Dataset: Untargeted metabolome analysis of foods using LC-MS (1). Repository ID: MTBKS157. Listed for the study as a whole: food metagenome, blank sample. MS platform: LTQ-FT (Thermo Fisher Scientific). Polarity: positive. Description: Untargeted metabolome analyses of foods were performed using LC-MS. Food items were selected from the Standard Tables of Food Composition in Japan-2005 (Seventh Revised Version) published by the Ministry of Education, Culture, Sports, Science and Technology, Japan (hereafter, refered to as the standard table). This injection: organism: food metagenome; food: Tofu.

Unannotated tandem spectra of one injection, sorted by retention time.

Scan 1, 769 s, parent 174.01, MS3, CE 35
<pre>
127.9683=100
</pre>

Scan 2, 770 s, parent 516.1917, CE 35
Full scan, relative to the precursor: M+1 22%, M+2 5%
<pre>
173.9492=100
345.1056=5
354.0792=2
435.1537=4
</pre>

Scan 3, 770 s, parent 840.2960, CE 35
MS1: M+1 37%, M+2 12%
<pre>
288.7009=8
306.6877=6
324.7619=100
336.1187=9
343.2157=11
451.4799=7
467.3079=9
485.6539=8
486.9471=90
497.3001=3
498.3519=16
503.4654=4
504.7035=80
677.6497=23
678.2565=64
686.0345=2
737.7791=4
805.2211=5
</pre>

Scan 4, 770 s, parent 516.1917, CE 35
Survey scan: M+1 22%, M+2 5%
<pre>
162.9230=5
174.0308=100
175.0371=76
198.8805=3
219.1156=1
234.8025=10
265.0737=4
306.1479=3
346.3828=5
355.2334=15
381.1732=18
407.1768=1
428.3660=2
435.8232=26
462.8849=6
465.1790=2
471.1240=1
499.1912=8
500.2368=4
</pre>

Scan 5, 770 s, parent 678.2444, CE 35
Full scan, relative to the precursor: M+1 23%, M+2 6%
<pre>
211.1845=11
270.7664=17
288.9211=100
324.8612=100
342.8406=47
396.0507=42
421.3368=15
466.3222=23
505.0970=12
514.3516=33
515.8933=72
516.5392=59
543.3101=63
546.1351=35
579.9036=14
596.9093=35
614.5067=36
616.2597=18
618.1010=17
</pre>

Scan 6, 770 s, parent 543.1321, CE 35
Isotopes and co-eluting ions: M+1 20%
<pre>
305.3443=1
371.3154=1
372.0486=1
381.0877=100
394.9468=1
413.2046=2
524.1312=6
525.0339=4
</pre>

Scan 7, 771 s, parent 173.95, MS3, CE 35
<pre>
128.0226=100
</pre>

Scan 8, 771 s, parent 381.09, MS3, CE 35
<pre>
103.1716=100
</pre>

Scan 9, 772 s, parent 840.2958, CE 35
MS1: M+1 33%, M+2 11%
<pre>
271.0380=2
288.8330=1
324.9468=100
342.6625=21
343.4056=6
451.2493=3
485.7380=6
486.4536=23
487.0754=40
498.2081=4
504.6533=63
678.1057=75
794.6279=5
</pre>

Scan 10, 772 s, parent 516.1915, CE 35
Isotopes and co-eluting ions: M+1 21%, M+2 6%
<pre>
174.0335=100
175.0314=56
185.9402=1
217.0958=3
264.9434=9
318.9728=4
336.1537=2
337.3282=3
346.1873=23
355.1912=22
381.1814=18
396.8016=2
411.2097=2
426.9741=3
428.2640=3
436.2145=17
439.0978=3
455.8743=3
472.1553=2
481.0687=2
481.6899=1
484.8482=2
499.0898=6
499.8498=2
</pre>

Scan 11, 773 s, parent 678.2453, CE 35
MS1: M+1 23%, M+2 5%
<pre>
246.7386=3
258.9700=1
288.8881=13
299.3086=1
302.2788=3
303.8898=1
307.1009=6
324.8840=100
342.6957=43
365.1540=6
396.1934=8
407.1907=5
410.2922=5
421.3019=5
437.7251=2
468.9746=2
498.0408=11
505.4499=3
515.8741=52
516.5206=3
528.2379=2
597.3206=20
615.4597=2
616.5165=6
627.1699=8
634.3546=3
641.8795=1
660.1301=17
</pre>

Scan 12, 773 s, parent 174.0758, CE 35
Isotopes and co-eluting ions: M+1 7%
<pre>
113.8947=2
128.0084=100
</pre>

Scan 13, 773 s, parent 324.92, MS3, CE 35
<pre>
162.9625=100
</pre>

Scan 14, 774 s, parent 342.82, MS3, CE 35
<pre>
81.2261=100
325.1860=27
</pre>

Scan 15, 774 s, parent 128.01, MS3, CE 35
<pre>
81.9005=100
99.9669=42
</pre>

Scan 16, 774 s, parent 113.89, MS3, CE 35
<pre>
95.9564=100
</pre>

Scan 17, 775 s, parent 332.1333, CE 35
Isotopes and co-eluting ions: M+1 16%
<pre>
135.9590=1
151.9390=4
170.0459=5
314.1553=100
</pre>

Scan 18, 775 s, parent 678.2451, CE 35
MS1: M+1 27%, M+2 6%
<pre>
179.1691=5
259.0614=5
271.2142=10
306.8091=19
322.0247=11
324.7696=100
336.0521=2
343.0668=79
366.1895=6
376.9493=4
480.0156=11
497.1530=13
498.3720=8
504.2963=5
504.9880=7
507.5378=11
515.5986=22
543.5403=2
546.2477=10
563.1998=7
597.4855=31
633.2495=21
</pre>

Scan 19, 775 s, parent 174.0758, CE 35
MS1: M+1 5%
<pre>
114.0073=2
127.9373=100
155.7897=1
</pre>

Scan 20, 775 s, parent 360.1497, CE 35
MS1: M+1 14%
<pre>
126.9963=2
144.0967=2
144.9646=2
162.8822=3
197.8985=2
223.1780=2
226.9687=2
228.0132=1
240.1233=1
258.9719=2
270.2352=17
272.1774=2
276.7025=5
279.0521=3
288.9113=10
294.1379=4
306.3000=7
307.0228=8
324.7686=100
342.0871=20
342.8679=62
</pre>

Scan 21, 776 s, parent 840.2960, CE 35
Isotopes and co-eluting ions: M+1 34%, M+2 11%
<pre>
325.0038=31
325.8418=23
342.9839=20
344.1939=34
487.0955=100
487.8873=16
501.0149=20
504.9200=44
678.3096=43
679.3458=43
705.1545=58
</pre>

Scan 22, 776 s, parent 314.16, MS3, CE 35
<pre>
92.8473=2
107.9080=68
123.9873=5
125.0325=1
133.0546=1
134.0478=14
135.9809=94
151.9642=100
154.0052=4
164.0435=2
170.0718=3
194.0529=1
224.1834=1
226.0303=1
231.9874=1
250.2286=1
268.1189=3
270.2243=1
278.1382=2
286.2018=6
296.1394=14
</pre>

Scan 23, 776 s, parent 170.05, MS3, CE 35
<pre>
152.0295=100
</pre>

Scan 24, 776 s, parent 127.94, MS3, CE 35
<pre>
81.9188=100
99.9690=44
109.6532=1
</pre>

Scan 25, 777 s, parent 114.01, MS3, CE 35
<pre>
95.9471=100
</pre>

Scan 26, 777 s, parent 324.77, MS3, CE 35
<pre>
194.9887=40
205.2595=17
223.1139=100
277.9340=36
294.2851=79
305.8480=52
307.2504=35
</pre>

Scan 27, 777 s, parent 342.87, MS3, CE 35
<pre>
180.6120=35
223.0425=31
240.9095=100
325.1181=23
326.0399=41
</pre>

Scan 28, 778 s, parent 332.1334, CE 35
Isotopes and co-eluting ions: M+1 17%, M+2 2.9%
<pre>
152.0934=5
170.0074=6
314.1629=100
</pre>

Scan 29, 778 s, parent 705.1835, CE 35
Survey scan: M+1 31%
<pre>
525.1582=2
543.2158=100
</pre>

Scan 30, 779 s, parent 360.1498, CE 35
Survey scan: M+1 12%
<pre>
163.0746=1
180.1090=1
181.0119=1
197.9007=2
204.1275=2
223.1106=8
228.2378=3
240.0964=5
252.8533=1
259.1391=12
262.7248=2
270.1292=100
277.9101=13
284.8381=1
287.1523=1
288.8289=13
294.2412=31
296.0081=1
299.2399=2
306.8112=15
315.1942=3
321.9166=2
324.1885=59
324.9957=91
341.3417=6
342.2617=44
342.9685=85
</pre>

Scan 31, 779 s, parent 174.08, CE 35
<pre>
114.0136=2
127.9477=100
155.6899=1
</pre>

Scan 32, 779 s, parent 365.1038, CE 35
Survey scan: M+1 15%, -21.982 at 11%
<pre>
152.9209=3
185.0401=70
188.0549=2
203.0432=100
212.8022=3
219.0198=3
248.2840=2
275.2165=2
347.2435=2
</pre>

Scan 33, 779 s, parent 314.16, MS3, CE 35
<pre>
108.0320=73
124.0664=3
124.8577=1
134.0278=12
136.0044=95
152.0441=100
154.0792=6
170.0706=2
194.0586=3
224.1316=1
248.0258=2
250.2585=1
278.1999=2
286.3045=2
296.1993=13
</pre>

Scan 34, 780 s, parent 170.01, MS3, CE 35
<pre>
151.9606=100
</pre>

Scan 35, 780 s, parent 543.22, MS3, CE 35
<pre>
380.8167=100
</pre>

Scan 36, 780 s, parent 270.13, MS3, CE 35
<pre>
189.0157=2
223.9282=32
253.0770=100
</pre>

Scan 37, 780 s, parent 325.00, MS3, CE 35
<pre>
97.1276=21
163.0568=31
258.9396=75
261.2967=27
288.8232=100
306.9307=26
</pre>

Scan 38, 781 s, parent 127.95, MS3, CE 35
<pre>
81.8864=100
100.0036=33
</pre>

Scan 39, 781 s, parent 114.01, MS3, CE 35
<pre>
85.9817=6
95.9181=100
</pre>

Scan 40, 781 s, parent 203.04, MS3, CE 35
<pre>
53.5797=49
184.6308=100
</pre>

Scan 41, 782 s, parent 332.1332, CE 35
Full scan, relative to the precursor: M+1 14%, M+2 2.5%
<pre>
135.9552=2
152.0352=4
170.0859=6
314.1291=100
</pre>

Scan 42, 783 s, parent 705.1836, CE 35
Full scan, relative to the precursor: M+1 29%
<pre>
533.3473=2
543.1795=100
</pre>

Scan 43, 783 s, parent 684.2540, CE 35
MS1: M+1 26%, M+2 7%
<pre>
188.9918=5
221.8341=4
324.9860=8
341.9797=41
365.1180=8
379.2988=20
400.9218=7
428.9447=30
436.0798=29
458.1389=5
486.9008=100
491.8027=7
504.3531=30
504.9816=68
522.2225=9
539.0543=22
539.8561=35
555.4776=12
568.0900=15
596.3729=17
623.7739=15
640.0037=35
640.8580=9
647.9090=36
649.3107=14
666.2535=40
</pre>

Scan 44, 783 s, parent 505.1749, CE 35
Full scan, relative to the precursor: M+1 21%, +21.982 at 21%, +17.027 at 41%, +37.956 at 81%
<pre>
162.9775=10
179.8869=7
189.0553=7
194.9822=7
205.0344=5
235.2458=3
271.2377=6
306.2026=23
307.2328=12
312.0966=17
313.0493=9
325.1428=69
334.2672=13
354.9893=8
358.7544=5
375.9295=3
396.8842=3
407.2166=5
418.9272=12
426.6720=6
429.2110=8
461.1536=19
462.2720=7
468.7628=21
485.8813=11
487.2504=100
</pre>

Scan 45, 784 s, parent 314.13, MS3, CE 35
<pre>
107.9717=66
124.0056=5
134.0389=16
135.9838=100
152.0591=96
154.1062=4
169.9530=5
178.3515=1
179.0372=1
248.1024=2
254.2217=1
255.4786=1
278.0969=3
286.1528=3
296.2801=16
</pre>

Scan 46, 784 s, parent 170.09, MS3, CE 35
<pre>
151.9508=100
</pre>

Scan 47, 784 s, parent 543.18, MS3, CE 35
<pre>
435.0464=100
477.0599=58
482.7302=77
</pre>

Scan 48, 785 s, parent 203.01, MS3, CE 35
<pre>
113.0374=100
158.8512=70
169.9058=49
185.2611=79
</pre>

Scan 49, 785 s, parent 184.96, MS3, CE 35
<pre>
71.0590=100
</pre>

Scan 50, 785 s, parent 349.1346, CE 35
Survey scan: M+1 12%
<pre>
115.9578=1
129.9998=2
157.0083=2
158.0739=2
175.0655=100
</pre>

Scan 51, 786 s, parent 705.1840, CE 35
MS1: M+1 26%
<pre>
543.2009=100
</pre>
